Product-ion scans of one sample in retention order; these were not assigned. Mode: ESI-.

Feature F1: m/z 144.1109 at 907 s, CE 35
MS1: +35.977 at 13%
Product m/z;RelativeIntensity
54.5839;54
58.0872;56
61.9879;100
93.5251;61
94.8708;55
96.2953;58
104.2398;57
128.4220;65

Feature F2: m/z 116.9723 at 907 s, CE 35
Product m/z;RelativeIntensity
50.9390;33
59.0134;100
62.8958;27
73.0291;56
91.0278;28
111.0301;34

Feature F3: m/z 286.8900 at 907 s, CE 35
Product m/z;RelativeIntensity
57.9161;42
120.0276;41
149.9993;52
227.2018;100
256.0305;44

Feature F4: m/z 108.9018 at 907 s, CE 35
Product m/z;RelativeIntensity
52.6263;88
56.6908;100
60.7262;95
61.5870;95

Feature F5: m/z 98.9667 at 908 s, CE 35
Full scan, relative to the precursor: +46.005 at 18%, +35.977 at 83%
Product m/z;RelativeIntensity
59.0134;56
60.9927;100

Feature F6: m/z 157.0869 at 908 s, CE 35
Product m/z;RelativeIntensity
59.0135;100

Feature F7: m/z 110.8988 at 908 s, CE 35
Product m/z;RelativeIntensity
53.4014;79
59.7633;76
72.0001;100

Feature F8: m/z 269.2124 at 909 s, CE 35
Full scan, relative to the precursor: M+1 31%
Product m/z;RelativeIntensity
53.0109;29
121.1507;33
143.9929;32
146.8163;32
174.1375;37
199.2427;40
211.9895;32
225.8047;31
269.2123;100

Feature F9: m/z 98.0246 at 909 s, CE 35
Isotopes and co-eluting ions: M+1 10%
Product m/z;RelativeIntensity
50.6114;74
54.4704;86
58.6738;82
60.9927;100
69.3875;87

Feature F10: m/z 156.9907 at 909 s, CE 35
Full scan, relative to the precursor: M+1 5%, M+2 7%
Product m/z;RelativeIntensity
59.0135;100

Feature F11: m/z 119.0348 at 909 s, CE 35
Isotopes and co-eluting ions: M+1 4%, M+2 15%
Product m/z;RelativeIntensity
59.0135;100

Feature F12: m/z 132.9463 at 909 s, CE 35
Product m/z;RelativeIntensity
59.0135;100
71.0134;17
71.6974;15
83.5390;16
95.5701;17
108.8585;16
112.7538;16
113.3028;16

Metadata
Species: Vibrio cholerae
Instrument: Thermo Fusion Orbitrap
Material: bacterial cells
Strain: N16961 background
Method: hilic neg
Run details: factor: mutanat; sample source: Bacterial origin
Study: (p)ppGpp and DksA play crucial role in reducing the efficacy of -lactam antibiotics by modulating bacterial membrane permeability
